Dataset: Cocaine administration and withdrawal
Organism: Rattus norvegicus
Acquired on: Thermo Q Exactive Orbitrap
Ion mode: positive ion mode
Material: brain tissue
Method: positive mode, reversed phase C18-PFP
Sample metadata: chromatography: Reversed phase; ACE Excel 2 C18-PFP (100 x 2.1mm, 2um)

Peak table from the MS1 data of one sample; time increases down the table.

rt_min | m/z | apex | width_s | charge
2.66 | 580.3 | 8.6e4 | 2 | 1
2.66 | 720.0 | 4.8e4 | 3 | 1
2.66 | 327.2 | 4.7e4 | 2 | 1
2.66 | 657.1 | 4.1e4 | 2 | -
2.66 | 349.3 | 3.1e4 | 2 | 1
2.67 | 295.1 | 9.5e4 | 2 | 1
2.67 | 529.7 | 9.1e4 | 2 | 1
2.67 | 705.7 | 8.1e4 | 2 | 1
2.67 | 853.1 | 3.1e4 | 5 | -
2.67 | 836.4 | 3.0e4 | 5 | -
2.67 | 595.8 | 2.9e4 | 4 | -
2.67 | 548.0 | 2.9e4 | 3 | -
2.67 | 794.2 | 2.9e4 | 2 | -
2.68 | 375.1 | 1.1e5 | 2 | 1
2.68 | 502.4 | 8.8e4 | 3 | 1
2.68 | 161.1 | 3.2e4 | 7 | -
2.68 | 162.1 | 3.0e4 | 7 | -
2.69 | 488.6 | 1.2e5 | 2 | 1
2.69 | 671.0 | 4.5e4 | 3 | 1
2.69 | 650.9 | 4.2e4 | 4 | -
2.69 | 224.2 | 3.9e4 | 5 | -
2.69 | 594.4 | 3.2e4 | 5 | -
2.69 | 403.2 | 4.9e4 | 2 | -
2.69 | 565.9 | 4.0e4 | 3 | -
2.70 | 751.3 | 5.1e4 | 3 | 1
2.70 | 152.2 | 3.5e4 | 8 | -
2.70 | 692.2 | 3.2e4 | 3 | -
2.71 | 429.7 | 8.1e4 | 2 | 1
2.71 | 644.2 | 7.1e4 | 3 | 1
2.71 | 212.2 | 5.8e4 | 4 | -
2.71 | 674.7 | 5.2e4 | 4 | -
2.71 | 761.3 | 3.5e4 | 2 | -
2.71 | 182.0 | 3.3e4 | 10 | -
2.71 | 674.1 | 8.8e4 | 3 | -
2.71 | 209.1 | 7.8e4 | 1 | -
2.71 | 539.6 | 7.6e4 | 3 | -
2.71 | 700.3 | 6.3e4 | 3 | -
2.71 | 718.3 | 5.2e4 | 3 | 1
2.71 | 587.9 | 3.9e4 | 4 | -
2.71 | 898.5 | 3.7e4 | 2 | -
2.72 | 451.9 | 7.8e4 | 2 | -
2.72 | 267.3 | 5.4e4 | 3 | -
2.72 | 565.2 | 3.6e4 | 4 | -
2.72 | 771.4 | 3.2e4 | 4 | -
2.72 | 896.2 | 3.1e4 | 2 | -
2.72 | 923.5 | 2.8e4 | 2 | -
2.72 | 883.2 | 6.6e4 | 2 | -
2.72 | 460.9 | 5.5e4 | 2 | 1
2.72 | 301.3 | 4.1e4 | 2 | -
2.72 | 786.3 | 3.7e4 | 3 | -
2.72 | 529.0 | 2.9e4 | 8 | -
2.73 | 231.3 | 9.4e4 | 2 | -
2.73 | 368.0 | 8.5e4 | 3 | -
2.73 | 347.5 | 7.8e4 | 3 | -
2.73 | 722.7 | 7.4e4 | 2 | 1
2.73 | 976.5 | 7.2e4 | 2 | -
2.73 | 466.0 | 5.7e4 | 3 | -
2.73 | 747.0 | 4.7e4 | 3 | -
2.73 | 467.0 | 4.7e4 | 2 | -
2.73 | 823.4 | 4.2e4 | 3 | -
2.73 | 369.9 | 3.9e4 | 2 | -
2.73 | 261.3 | 3.7e4 | 3 | -
2.73 | 368.9 | 3.6e4 | 2 | -
2.73 | 947.6 | 3.2e4 | 3 | -
2.74 | 350.9 | 1.3e5 | 2 | 1
2.74 | 932.2 | 1.2e5 | 3 | -
2.74 | 154.2 | 1.1e5 | 2 | -
2.74 | 348.0 | 1.0e5 | 2 | -
2.74 | 466.4 | 1.0e5 | 2 | 1
2.74 | 349.9 | 9.9e4 | 2 | -
2.74 | 260.0 | 8.1e4 | 3 | -
2.74 | 367.3 | 6.4e4 | 4 | -
2.74 | 724.4 | 5.3e4 | 3 | -
2.74 | 747.7 | 5.2e4 | 2 | -
2.74 | 721.8 | 5.1e4 | 2 | -
2.74 | 938.5 | 5.0e4 | 2 | 1
2.74 | 701.2 | 3.9e4 | 3 | -
2.74 | 156.2 | 3.7e4 | 3 | -
2.74 | 963.1 | 3.6e4 | 3 | -
2.74 | 526.5 | 3.2e4 | 2 | -
2.74 | 384.0 | 3.1e4 | 2 | -
2.74 | 926.4 | 3.1e4 | 3 | -
2.74 | 985.6 | 3.0e4 | 2 | -
2.74 | 732.8 | 2.8e4 | 4 | -
2.74 | 837.7 | 5.3e4 | 5 | -
2.74 | 331.0 | 4.2e4 | 3 | -
2.74 | 966.3 | 3.4e4 | 3 | -
2.74 | 857.3 | 3.2e4 | 4 | -
2.74 | 892.8 | 3.1e4 | 2 | -
2.74 | 755.1 | 3.1e4 | 2 | -
2.74 | 333.1 | 2.8e4 | 2 | -
2.74 | 965.3 | 2.8e4 | 4 | -
2.75 | 716.3 | 9.1e4 | 2 | -
2.75 | 692.7 | 6.4e4 | 3 | -
2.75 | 954.8 | 6.1e4 | 3 | 1
2.75 | 696.9 | 3.8e4 | 4 | -
2.75 | 703.7 | 3.7e4 | 4 | -
2.75 | 704.7 | 3.3e4 | 3 | -
2.76 | 554.9 | 1.1e5 | 2 | -
2.76 | 438.0 | 9.9e4 | 2 | -
2.76 | 865.5 | 9.6e4 | 2 | 1
2.76 | 573.4 | 7.9e4 | 4 | -
2.76 | 693.6 | 7.5e4 | 3 | -
2.76 | 867.0 | 6.8e4 | 1 | -
2.76 | 646.4 | 6.1e4 | 4 | -
2.76 | 457.4 | 6.0e4 | 2 | 1
2.76 | 662.3 | 5.9e4 | 3 | 1
2.76 | 658.7 | 5.8e4 | 3 | 1
2.76 | 940.1 | 5.8e4 | 2 | 1
2.76 | 527.1 | 5.7e4 | 2 | 1
2.76 | 557.4 | 4.2e4 | 2 | -
2.76 | 533.4 | 3.8e4 | 5 | -
2.76 | 861.4 | 3.5e4 | 2 | -
2.76 | 880.5 | 3.2e4 | 2 | -
2.76 | 993.7 | 3.1e4 | 2 | -
2.76 | 714.5 | 3.1e4 | 3 | -
2.76 | 762.4 | 3.0e4 | 1 | -
2.77 | 669.7 | 9.6e4 | 4 | 1
2.77 | 816.1 | 7.3e4 | 2 | -
2.77 | 171.2 | 6.0e4 | 11 | -
2.77 | 825.0 | 4.9e4 | 4 | -
2.77 | 152.2 | 4.4e4 | 7 | -
2.77 | 837.2 | 4.4e4 | 4 | -
2.77 | 557.9 | 4.3e4 | 3 | -
2.77 | 407.2 | 3.7e4 | 3 | 1
2.77 | 573.9 | 3.4e4 | 3 | -
2.77 | 561.9 | 3.3e4 | 7 | -
2.77 | 621.4 | 2.9e4 | 6 | -
2.77 | 717.9 | 2.8e4 | 4 | -
2.77 | 680.3 | 2.8e4 | 3 | -
2.77 | 815.1 | 8.0e4 | 2 | -
2.77 | 876.1 | 7.8e4 | 2 | 1
2.77 | 836.8 | 7.4e4 | 3 | -
2.77 | 558.8 | 4.3e4 | 2 | -
2.77 | 697.7 | 3.8e4 | 5 | -
2.77 | 339.3 | 3.7e4 | 2 | -
2.77 | 538.1 | 3.7e4 | 4 | -
2.77 | 340.3 | 3.2e4 | 3 | -
2.77 | 349.2 | 3.1e4 | 2 | -
2.77 | 567.9 | 3.0e4 | 2 | -
2.78 | 618.4 | 1.2e5 | 2 | -
2.78 | 652.7 | 9.9e4 | 5 | -
2.78 | 373.2 | 7.0e4 | 4 | -
2.78 | 396.6 | 3.3e4 | 3 | -
2.78 | 332.1 | 3.1e4 | 3 | -
2.78 | 518.5 | 3.0e4 | 2 | -
2.78 | 594.3 | 5.7e4 | 4 | -
2.78 | 302.2 | 3.8e4 | 2 | -
2.78 | 622.2 | 3.4e4 | 2 | -
2.78 | 929.6 | 2.8e4 | 5 | -
2.79 | 238.2 | 9.8e4 | 2 | 1
2.79 | 790.2 | 4.8e4 | 2 | -
2.79 | 334.2 | 4.1e4 | 2 | -
2.79 | 753.2 | 3.9e4 | 4 | -
2.79 | 240.2 | 3.7e4 | 2 | -
2.79 | 832.2 | 3.4e4 | 4 | -
2.80 | 323.2 | 1.0e5 | 2 | 1
2.80 | 642.8 | 6.9e4 | 2 | -
2.80 | 684.3 | 5.8e4 | 1 | -
2.80 | 742.9 | 3.4e4 | 4 | -
2.80 | 632.4 | 3.2e4 | 4 | -
2.80 | 522.1 | 6.2e4 | 3 | -
2.80 | 752.6 | 5.0e4 | 3 | -
2.80 | 165.1 | 4.7e4 | 11 | -
2.80 | 928.3 | 4.1e4 | 3 | -
2.80 | 624.5 | 3.9e4 | 3 | -
2.80 | 429.2 | 3.9e4 | 2 | -
2.80 | 706.6 | 3.1e4 | 5 | -
2.80 | 860.3 | 3.0e4 | 2 | -
2.80 | 849.6 | 3.0e4 | 2 | -
2.80 | 756.0 | 2.9e4 | 4 | -
2.80 | 632.8 | 2.8e4 | 3 | -
2.81 | 493.6 | 1.3e5 | 2 | -
2.81 | 149.1 | 1.3e5 | 9 | -
2.81 | 536.1 | 1.2e5 | 3 | 1
2.81 | 178.1 | 1.2e5 | 2 | -
2.81 | 161.0 | 1.0e5 | 2 | -
2.81 | 985.9 | 1.0e5 | 4 | 1
2.81 | 654.8 | 8.8e4 | 4 | -
2.81 | 803.3 | 7.2e4 | 1 | 1
2.81 | 531.4 | 6.4e4 | 4 | -
2.81 | 563.5 | 6.2e4 | 4 | -
2.81 | 819.2 | 5.5e4 | 2 | -
2.81 | 619.3 | 5.3e4 | 5 | -
2.81 | 709.4 | 4.5e4 | 2 | -
2.81 | 620.2 | 4.5e4 | 3 | -
2.81 | 473.2 | 3.9e4 | 4 | 1
2.81 | 784.6 | 3.6e4 | 5 | -
2.81 | 743.8 | 3.2e4 | 4 | -
2.81 | 666.1 | 3.2e4 | 4 | -
2.81 | 806.0 | 3.0e4 | 3 | 1
2.81 | 631.4 | 3.0e4 | 4 | -
2.81 | 602.7 | 2.9e4 | 3 | -
2.82 | 882.2 | 6.1e4 | 4 | 1
2.82 | 605.9 | 4.8e4 | 5 | -
2.82 | 869.2 | 3.9e4 | 4 | 1
2.82 | 600.6 | 3.4e4 | 4 | -
2.82 | 486.9 | 3.2e4 | 3 | -
2.82 | 394.0 | 7.4e4 | 2 | -
2.82 | 665.5 | 5.6e4 | 3 | -
